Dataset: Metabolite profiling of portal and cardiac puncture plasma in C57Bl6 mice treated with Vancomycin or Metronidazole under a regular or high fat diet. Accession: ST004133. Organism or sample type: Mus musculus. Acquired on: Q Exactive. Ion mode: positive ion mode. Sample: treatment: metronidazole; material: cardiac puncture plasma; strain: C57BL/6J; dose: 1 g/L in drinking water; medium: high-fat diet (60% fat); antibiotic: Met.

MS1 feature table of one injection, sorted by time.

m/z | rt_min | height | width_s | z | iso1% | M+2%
614.176 | 3.37 | 7.3e5 | 9 | 1 | 38 | -
74.351 | 3.37 | 3.8e5 | 4 | - | - | -
667.179 | 3.38 | 6.1e5 | 10 | - | - | -
668.143 | 3.38 | 1.7e6 | 12 | 1 | 32 | -
672.175 | 3.38 | 1.3e6 | 10 | - | - | -
654.126 | 3.38 | 3.7e5 | 8 | 1 | 34 | 40
657.198 | 3.38 | 3.3e5 | 9 | 1 | 44 | 12
684.138 | 3.39 | 4.5e5 | 8 | 1 | 45 | -
700.132 | 3.39 | 4.4e5 | 7 | 1 | 59 | -
611.245 | 3.39 | 2.7e5 | 9 | 1 | 43 | -
619.158 | 3.39 | 2.2e5 | 10 | 1 | 52 | -
682.120 | 3.39 | 1.7e5 | 16 | - | - | -
199.143 | 3.39 | 8.6e5 | 17 | - | - | -
774.213 | 3.40 | 3.6e5 | 8 | 1 | 51 | -
668.181 | 3.41 | 2.3e5 | 10 | - | - | -
670.141 | 3.42 | 4.3e5 | 13 | - | - | -
165.111 | 3.43 | 4.3e5 | 19 | - | - | -
631.157 | 3.43 | 4.1e5 | 13 | - | - | -
125.090 | 3.43 | 2.7e5 | 12 | - | - | -
74.060 | 3.43 | 2.3e5 | 15 | - | - | -
667.135 | 3.44 | 1.7e6 | 15 | - | - | -
697.205 | 3.44 | 3.9e5 | 14 | 1 | 45 | 38
674.129 | 3.44 | 2.1e5 | 13 | - | - | -
114.091 | 3.44 | 7.2e5 | 5 | 1 | 7 | -
114.091 | 3.46 | 7.0e5 | 8 | - | - | -
669.130 | 3.46 | 3.8e5 | 10 | - | - | -
651.138 | 3.46 | 2.7e5 | 16 | - | - | -
666.126 | 3.47 | 4.2e5 | 14 | - | - | -
79.021 | 3.47 | 3.4e5 | 6 | - | - | -
702.103 | 3.48 | 1.8e5 | 7 | - | - | -
703.134 | 3.49 | 4.9e5 | 8 | 1 | 43 | 71
650.132 | 3.49 | 3.9e5 | 6 | - | - | -
208.063 | 3.51 | 4.6e5 | 11 | 1 | 8 | -
114.054 | 3.53 | 2.8e5 | 14 | - | - | -
211.188 | 3.56 | 1.0e6 | 14 | - | - | -
132.065 | 3.56 | 2.4e5 | 14 | - | - | -
121.067 | 3.60 | 2.1e5 | 13 | - | - | -
181.032 | 3.61 | 3.7e5 | 11 | - | - | -
211.070 | 3.61 | 2.5e5 | 15 | - | - | -
281.194 | 3.61 | 2.0e5 | 21 | - | - | -
199.045 | 3.62 | 2.7e5 | 16 | - | - | -
116.045 | 3.62 | 2.1e6 | 14 | - | - | -
231.071 | 3.62 | 1.6e6 | 15 | - | - | -
188.065 | 3.62 | 9.7e5 | 16 | - | - | -
124.058 | 3.62 | 4.8e5 | 1 | - | - | -
156.039 | 3.64 | 3.0e5 | 15 | - | - | -
129.065 | 3.64 | 5.3e5 | 4 | - | - | -
157.071 | 3.64 | 1.7e5 | 16 | - | - | -
131.056 | 3.65 | 2.3e5 | 10 | - | - | -
123.050 | 3.68 | 2.2e5 | 2 | - | - | -
216.122 | 3.68 | 1.8e5 | 15 | - | - | -
222.024 | 3.68 | 1.8e5 | 10 | - | - | -
310.145 | 3.69 | 5.1e5 | 13 | - | - | -
369.349 | 3.69 | 3.4e5 | 4 | 1 | 25 | -
309.149 | 3.69 | 2.6e5 | 14 | - | - | -
226.142 | 3.70 | 4.5e5 | 14 | - | - | -
250.986 | 3.70 | 4.1e5 | 50 | - | - | -
218.137 | 3.70 | 2.1e5 | 13 | - | - | -
162.021 | 3.70 | 1.9e5 | 12 | - | - | -
726.141 | 3.70 | 1.8e5 | 11 | - | - | -
240.034 | 3.70 | 1.2e6 | 12 | - | - | -
74.096 | 3.70 | 6.4e5 | 29 | - | - | -
115.050 | 3.70 | 6.4e5 | 16 | - | - | -
307.133 | 3.70 | 1.7e5 | 9 | - | - | -
176.037 | 3.71 | 1.2e6 | 12 | 1 | 3 | -
129.065 | 3.71 | 7.1e5 | 3 | - | - | -
134.026 | 3.71 | 3.5e5 | 11 | - | - | -
308.129 | 3.71 | 3.1e5 | 12 | 1 | 12 | -
224.040 | 3.71 | 1.9e5 | 11 | - | - | -
413.122 | 3.71 | 2.2e5 | 15 | - | - | -
247.091 | 3.72 | 9.9e5 | 18 | - | - | -
144.981 | 3.72 | 4.6e5 | 1 | - | - | -
146.979 | 3.72 | 2.5e5 | 1 | - | - | -
124.052 | 3.72 | 2.9e5 | 11 | - | - | -
208.098 | 3.73 | 2.6e5 | 11 | - | - | -
210.113 | 3.75 | 1.8e6 | 9 | - | - | -
130.049 | 3.75 | 1.4e6 | 14 | - | - | -
275.104 | 3.75 | 2.1e5 | 15 | - | - | -
170.080 | 3.75 | 1.7e5 | 13 | - | - | -
147.076 | 3.75 | 8.7e5 | 13 | - | - | -
199.107 | 3.75 | 2.0e5 | 12 | - | - | -
193.087 | 3.76 | 1.3e6 | 9 | - | - | -
129.065 | 3.76 | 8.1e5 | 7 | 1 | 7 | -
209.117 | 3.76 | 4.8e5 | 9 | - | - | -
192.090 | 3.76 | 3.6e5 | 9 | - | - | -
414.118 | 3.76 | 2.6e5 | 15 | - | - | -
314.085 | 3.76 | 1.4e6 | 11 | 1 | 8 | -
123.050 | 3.77 | 2.0e5 | 7 | - | - | -
185.127 | 3.78 | 8.0e5 | 12 | - | - | -
313.089 | 3.78 | 7.4e5 | 10 | - | - | -
238.143 | 3.78 | 1.9e5 | 13 | - | - | -
132.065 | 3.80 | 2.6e5 | 11 | - | - | -
74.096 | 3.81 | 6.0e5 | 2 | - | - | -
162.075 | 3.83 | 1.7e5 | 14 | - | - | -
90.054 | 3.84 | 1.7e5 | 12 | - | - | -
209.137 | 3.86 | 8.3e5 | 15 | - | - | -
159.075 | 3.86 | 2.8e5 | 14 | - | - | -
162.054 | 3.89 | 1.9e5 | 12 | - | - | -
248.111 | 3.89 | 1.8e5 | 14 | - | - | -
168.122 | 3.89 | 7.1e5 | 16 | 1 | 8 | -
